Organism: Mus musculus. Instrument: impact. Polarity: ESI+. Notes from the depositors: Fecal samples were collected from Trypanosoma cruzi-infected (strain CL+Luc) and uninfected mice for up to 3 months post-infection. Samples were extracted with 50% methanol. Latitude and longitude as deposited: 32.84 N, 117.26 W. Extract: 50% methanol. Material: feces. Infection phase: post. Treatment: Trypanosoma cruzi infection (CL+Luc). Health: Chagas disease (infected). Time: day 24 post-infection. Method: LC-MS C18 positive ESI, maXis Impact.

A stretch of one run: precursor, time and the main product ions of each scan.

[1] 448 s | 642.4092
81.035(1)
115.080(1)
117.095(4)
131.075(9)
133.091(1)
165.093(6)
166.099(1)
175.136(3)
189.115(1)
199.024(2)
233.177(2)
259.144(1)
313.203(1)
321.214(1)
321.240(2)
339.227(2)
343.223(2)
345.236(2)
346.273(3)
357.230(3)
371.246(1)
375.246(3)
377.219(1)
449.242(1)
469.367(7)
470.365(3)
606.395(9)
606.899(7)
607.397(3)
613.913(1)
639.361(1)
639.494(2)
642.408(100)

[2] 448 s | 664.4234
117.093(3)
131.073(6)
175.137(2)
189.114(1)
256.167(1)
346.278(2)
493.265(2)
625.445(1)
628.410(6)
628.909(3)
629.405(2)
635.415(2)
661.446(2)
662.397(1)
662.441(1)
664.421(100)

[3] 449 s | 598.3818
59.056(1)
87.047(1)
103.043(1)
103.080(1)
117.096(3)
131.075(4)
175.137(2)
189.116(1)
233.178(1)
255.162(1)
279.233(1)
337.256(1)
361.184(1)
389.260(1)
457.332(1)
462.274(1)
487.309(1)
535.310(1)
562.279(1)
562.375(8)
562.869(7)
563.382(1)
569.384(2)
569.879(1)
598.382(100)

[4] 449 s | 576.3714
87.049(1)
103.078(3)
117.094(4)
131.075(5)
175.135(2)
189.117(1)
230.122(1)
511.343(1)
540.361(15)
540.861(13)
541.361(5)
547.360(3)
572.835(1)
573.362(2)
574.374(1)
576.369(100)

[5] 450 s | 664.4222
99.086(1)
103.043(1)
117.095(4)
131.074(3)
175.138(2)
176.143(1)
180.094(1)
233.175(1)
255.161(1)
313.206(2)
337.280(1)
377.178(2)
493.266(1)
551.311(2)
609.352(1)
625.451(1)
628.404(6)
628.907(3)
629.415(2)
635.431(2)
661.449(3)
662.412(2)
662.457(1)
664.421(100)

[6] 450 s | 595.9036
99.084(10)
103.042(27)
103.082(9)
117.095(29)
131.074(39)
157.122(8)
175.137(24)
189.116(12)
233.179(9)
303.141(8)
313.201(11)
361.191(10)
389.256(9)
419.223(13)
429.281(9)
457.333(12)
535.318(10)
562.372(100)
562.871(34)
563.373(10)
569.383(31)
569.880(11)
592.380(11)
592.888(11)
593.340(12)
593.386(12)
594.348(19)

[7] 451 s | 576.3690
87.050(1)
103.041(1)
117.094(2)
131.075(3)
175.136(2)
176.147(1)
230.123(1)
233.179(1)
291.227(1)
375.201(1)
540.358(8)
540.853(3)
541.365(4)
547.369(2)
547.873(1)
549.324(1)
573.358(1)
576.369(100)

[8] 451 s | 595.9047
87.050(11)
99.084(19)
103.078(14)
115.079(15)
117.095(61)
131.074(31)
136.047(11)
175.135(34)
193.071(11)
233.177(35)
291.224(15)
313.200(10)
344.173(11)
361.185(35)
371.240(13)
419.227(33)
429.280(10)
447.292(16)
457.328(12)
477.274(21)
535.309(18)
536.318(15)
562.372(100)
562.877(45)
569.383(48)
569.881(20)
592.396(13)
593.347(18)
594.350(19)

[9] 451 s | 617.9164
87.048(22)
89.063(17)
103.044(22)
117.094(69)
131.074(68)
157.108(17)
163.101(17)
175.136(83)
186.124(22)
291.220(19)
313.201(41)
347.169(64)
348.168(18)
389.257(22)
405.220(42)
463.252(42)
521.319(18)
545.365(18)
580.335(20)
584.390(100)
584.892(63)
585.385(20)
591.400(31)
591.893(43)
614.406(53)
614.907(30)
615.370(31)
615.407(31)
616.341(41)

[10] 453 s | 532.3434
117.096(2)
131.075(7)
389.252(2)
447.297(2)
471.285(1)
496.334(37)
496.783(2)
496.836(27)
497.337(10)
497.836(4)
532.344(100)

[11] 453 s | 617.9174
103.046(44)
108.090(21)
117.095(73)
131.075(81)
157.111(28)
165.089(40)
175.137(53)
233.180(24)
289.128(21)
313.198(30)
347.165(31)
389.253(26)
405.212(27)
521.302(24)
557.706(25)
579.337(21)
584.389(100)
584.878(43)
585.383(23)
586.357(22)
591.396(64)
614.403(89)
614.905(55)
615.382(22)
616.336(28)
616.383(39)

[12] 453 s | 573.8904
87.045(21)
99.083(24)
103.044(100)
115.081(34)
117.095(72)
131.073(44)
157.128(20)
175.136(52)
313.202(21)
317.156(14)
331.213(16)
375.205(56)
389.262(16)
429.292(12)
433.244(32)
491.283(27)
492.295(13)
540.357(75)
540.858(43)
547.371(56)
547.870(39)
549.328(34)
570.366(17)
570.886(18)
571.381(12)
572.333(36)

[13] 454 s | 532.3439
117.095(2)
121.104(1)
131.075(8)
194.119(1)
259.143(2)
327.178(2)
345.193(2)
385.224(2)
496.333(50)
496.835(27)
497.334(7)
497.842(2)
532.343(100)

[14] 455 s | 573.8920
87.046(29)
99.086(27)
103.044(73)
117.096(73)
131.073(34)
157.127(20)
161.086(24)
175.136(97)
233.176(38)
276.067(19)
313.200(30)
317.163(49)
331.210(31)
371.238(29)
375.201(53)
376.207(24)
433.238(60)
491.284(17)
540.356(65)
540.863(38)
547.368(100)
547.867(42)
549.323(33)
570.881(31)
572.333(40)

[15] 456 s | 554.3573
87.049(1)
117.096(3)
131.073(1)
175.138(1)
211.146(1)
331.175(1)
331.208(1)
389.224(1)
447.266(2)
505.301(1)
518.344(4)
518.850(1)
525.359(4)
525.860(3)
526.351(1)
551.344(1)
554.357(100)

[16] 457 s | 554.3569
99.086(1)
115.078(1)
117.095(3)
131.076(1)
175.132(1)
231.098(1)
255.163(1)
313.196(1)
331.181(1)
389.219(2)
447.261(2)
448.259(1)
505.297(2)
518.341(2)
525.358(3)
525.855(3)
526.355(1)
551.341(1)
552.015(1)
554.355(100)

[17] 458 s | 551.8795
117.058(22)
117.097(38)
131.073(53)
133.092(19)
175.099(21)
255.157(24)
273.131(20)
313.207(25)
331.175(27)
371.239(22)
389.213(20)
390.218(21)
447.262(27)
448.262(19)
505.301(36)
518.348(53)
518.845(27)
525.358(100)
525.854(57)
549.357(20)
550.320(24)

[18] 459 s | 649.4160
103.043(2)
117.096(3)
131.075(15)
147.122(1)
175.135(2)
189.117(2)
230.119(3)
347.175(1)
470.361(2)
613.407(17)
613.906(13)
614.414(5)
614.904(2)
647.342(1)
647.453(3)
649.415(100)

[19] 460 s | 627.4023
103.044(2)
117.094(2)
131.074(16)
132.076(2)
175.140(1)
279.234(1)
591.390(19)
591.894(10)
592.390(5)
592.893(1)
623.859(1)
624.377(2)
624.434(2)
625.398(2)
627.401(100)

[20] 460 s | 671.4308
99.084(1)
103.041(2)
117.094(4)
131.074(9)
175.137(3)
233.177(1)
331.213(1)
333.155(1)
371.247(1)
389.249(1)
603.419(1)
635.417(9)
635.923(5)
636.417(3)
642.435(2)
642.923(2)
669.406(2)
671.429(100)

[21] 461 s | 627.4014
87.047(1)
103.080(2)
117.094(3)
131.074(6)
175.136(3)
189.114(1)
233.175(2)
234.184(1)
317.176(1)
335.193(1)
385.239(1)
389.248(1)
563.372(1)
591.393(10)
591.895(5)
592.400(2)
598.401(2)
624.367(2)
627.402(100)

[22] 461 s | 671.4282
87.047(1)
99.083(1)
103.041(1)
103.077(1)
117.094(5)
131.073(6)
133.090(1)
175.137(3)
186.127(2)
233.175(2)
246.037(1)
313.202(2)
348.291(3)
389.255(1)
391.191(1)
429.285(1)
447.289(1)
505.336(1)
507.283(1)
545.381(1)
565.317(1)
623.349(1)
635.426(3)
635.922(3)
636.417(1)
642.421(2)
642.931(1)
643.432(1)
669.403(1)
671.427(100)

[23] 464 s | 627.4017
81.037(1)
87.048(1)
99.083(1)
103.044(1)
103.079(1)
117.094(4)
131.073(1)
175.136(3)
176.140(1)
186.130(1)
233.177(1)
255.161(1)
313.194(1)
314.206(1)
331.209(1)
361.189(2)
371.238(1)
389.257(1)
419.227(1)
477.268(2)
535.307(1)
591.389(2)
591.897(2)
592.399(1)
593.346(1)
598.399(2)
598.898(1)
624.358(1)
625.411(1)
627.402(100)

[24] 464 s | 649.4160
99.085(1)
103.044(1)
117.094(4)
131.074(3)
157.109(1)
175.136(4)
193.117(1)
233.177(2)
289.127(1)
313.202(1)
331.212(1)
347.172(2)
371.230(1)
389.251(1)
405.207(2)
429.285(1)
463.253(1)
471.383(1)
505.340(1)
591.393(1)
591.717(1)
613.407(2)
613.912(1)
614.412(1)
620.417(2)
620.914(2)
637.381(1)
638.380(1)
646.412(1)
647.369(1)
647.416(2)
649.416(100)

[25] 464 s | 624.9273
99.086(29)
103.043(45)
103.080(12)
108.088(14)
115.076(16)
117.095(65)
131.074(31)
147.069(17)
157.107(24)
165.095(19)
175.135(100)
233.178(36)
255.158(23)
291.215(16)
303.147(13)
313.201(34)
331.211(26)
361.184(39)
389.255(23)
419.230(28)
477.267(36)
535.307(32)
591.391(61)
591.894(31)
593.350(23)
598.399(50)
598.898(37)
599.401(12)
621.404(51)
621.911(20)
622.027(82)
622.430(26)
623.034(18)
623.374(19)

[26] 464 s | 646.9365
101.101(15)
103.042(34)
117.094(100)
131.075(55)
157.121(22)
165.089(19)
175.136(50)
176.142(16)
186.126(24)
233.178(48)
289.124(15)
291.227(17)
313.201(18)
331.215(16)
347.169(26)
347.198(16)
405.214(40)
463.256(25)
471.380(38)
521.294(24)
579.335(36)
580.331(15)
613.405(28)
613.904(28)
620.409(43)
620.917(23)
621.409(23)
637.381(38)
643.433(84)
643.930(43)
644.434(25)
645.410(38)

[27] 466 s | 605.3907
87.049(1)
99.083(1)
103.043(2)
108.089(1)
115.078(1)
117.095(3)
131.071(1)
157.123(1)
161.085(1)
165.095(5)
175.136(2)
233.178(1)
255.160(1)
317.161(1)
331.215(1)
371.247(1)
375.199(1)
389.254(1)
433.246(1)
434.238(1)
487.322(1)
491.288(1)
549.321(1)
569.384(2)
569.882(1)
570.381(1)
576.388(3)
576.888(2)
577.391(1)
602.043(1)
602.385(2)
603.418(1)
605.390(100)

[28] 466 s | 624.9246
87.048(25)
99.084(17)
103.041(46)
115.078(20)
117.094(95)
131.073(32)
147.068(30)
157.106(26)
157.126(44)
175.137(78)
189.119(17)
205.106(17)
233.179(35)
303.150(24)
313.200(25)
361.184(50)
371.240(33)
389.249(27)
419.230(46)
447.292(16)
477.266(44)
535.309(38)
591.392(34)
591.898(30)
593.344(35)
598.400(89)
598.905(48)
621.421(81)
621.917(40)
622.031(100)
622.419(28)
623.034(21)

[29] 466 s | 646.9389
87.049(11)
99.084(15)
103.043(25)
108.090(12)
117.096(53)
131.074(16)
133.086(12)
165.088(11)
175.137(46)
186.131(12)
233.180(23)
291.218(14)
313.202(12)
331.211(11)
347.169(15)
389.253(12)
405.211(22)
463.254(19)
471.385(12)
579.339(14)
591.383(12)
613.396(16)
613.899(10)
620.410(22)
620.915(28)
637.384(15)
638.391(13)
643.428(100)
643.932(69)
645.359(10)
645.430(11)

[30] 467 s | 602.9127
87.049(25)
99.085(27)
103.042(44)
115.078(27)
117.094(100)
131.074(17)
161.086(27)
165.094(62)
175.137(87)
233.177(32)
291.218(26)
313.200(17)
317.166(30)
331.208(18)
375.203(43)
389.250(20)
433.242(40)
447.293(29)
471.352(23)
491.282(36)
545.367(18)
548.035(18)
549.332(25)
550.344(17)
569.379(18)
576.388(70)
576.887(47)
599.407(41)
599.906(22)
601.356(25)

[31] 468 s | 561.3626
117.096(2)
131.074(9)
175.137(3)
313.203(2)
403.236(2)
447.299(2)
461.278(2)
516.344(2)
525.355(39)
525.857(26)
526.359(6)
526.864(2)
558.023(6)
558.357(7)
558.688(6)
559.036(2)
559.329(3)
559.370(5)
561.365(100)

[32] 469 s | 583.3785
99.084(1)
117.058(2)
117.094(5)
131.073(2)
175.136(3)
271.151(1)
313.203(1)
339.294(1)
389.213(2)
429.275(1)
447.258(3)
528.347(1)
547.368(2)
547.886(1)
548.375(2)
554.372(4)
554.877(5)
555.380(2)
563.385(1)
583.377(100)

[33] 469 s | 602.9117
103.043(59)
117.094(74)
157.107(50)
161.086(33)
165.090(34)
175.137(81)
233.177(44)
313.197(28)
317.162(37)
331.215(30)
389.257(31)
433.246(60)
471.346(32)
491.288(58)
549.323(61)
569.378(59)
576.393(100)
576.885(33)
599.407(95)
599.870(32)
599.903(56)

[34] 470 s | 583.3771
81.036(1)
117.059(1)
117.095(3)
131.075(2)
133.090(1)
175.138(2)
233.178(1)
256.163(1)
313.152(1)
313.203(1)
331.177(1)
331.210(1)
371.198(1)
371.244(1)
389.237(1)
390.229(1)
447.262(1)
505.301(1)
506.311(1)
528.017(1)
545.364(1)
547.374(1)
547.869(1)
554.375(3)
554.875(4)
555.378(1)
555.882(1)
563.352(1)
583.376(100)

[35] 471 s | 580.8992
81.035(20)
108.090(26)
115.080(20)
117.057(42)
117.094(53)
131.075(32)
175.137(100)
255.164(21)
259.142(23)
313.202(22)
331.173(26)
389.221(47)
389.253(26)
447.262(55)
505.297(56)
506.306(20)
545.367(22)
547.366(23)
554.376(61)
554.874(99)
555.379(31)
563.346(60)
577.388(33)
577.885(25)
579.358(20)

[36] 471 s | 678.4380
103.042(2)
103.079(3)
117.093(6)
131.073(14)
133.089(2)
189.112(3)
233.171(2)
642.426(12)
642.921(9)
643.356(2)
643.429(4)
643.931(4)
674.901(4)
675.440(3)
676.417(10)
678.438(100)

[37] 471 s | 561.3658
108.089(4)
131.074(9)
175.137(6)
525.351(44)
525.849(20)
526.352(16)
558.025(26)
558.356(21)
558.693(12)
559.008(4)
559.379(10)
561.364(100)

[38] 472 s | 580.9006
117.058(23)
117.095(47)
175.136(31)
184.074(13)
233.178(18)
313.167(26)
313.208(18)
331.181(19)
371.204(20)
389.214(32)
389.254(33)
390.220(20)
403.235(13)
429.288(18)
447.269(30)
505.288(29)
547.848(15)
554.372(100)
554.876(42)
555.372(28)
563.337(26)
577.385(25)
577.889(25)
578.389(18)
579.356(24)

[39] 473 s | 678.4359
103.080(2)
108.089(2)
117.093(5)
131.074(8)
175.137(4)
233.182(3)
331.207(2)
642.424(8)
642.924(7)
643.437(3)
643.940(2)
649.426(2)
675.377(2)
675.410(2)
675.449(3)
676.412(2)
678.437(100)

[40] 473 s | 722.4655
99.085(2)
103.042(2)
115.079(2)
117.096(6)
131.073(3)
133.087(2)
157.104(1)
157.125(1)
175.136(4)
186.128(2)
233.176(3)
255.159(2)
291.221(1)
308.298(1)
313.203(1)
319.145(1)
377.182(1)
435.224(1)
447.295(2)
493.267(1)
505.334(2)
609.350(1)
667.390(3)
686.448(1)
686.963(1)
693.472(1)
720.465(1)
720.951(1)
722.462(100)
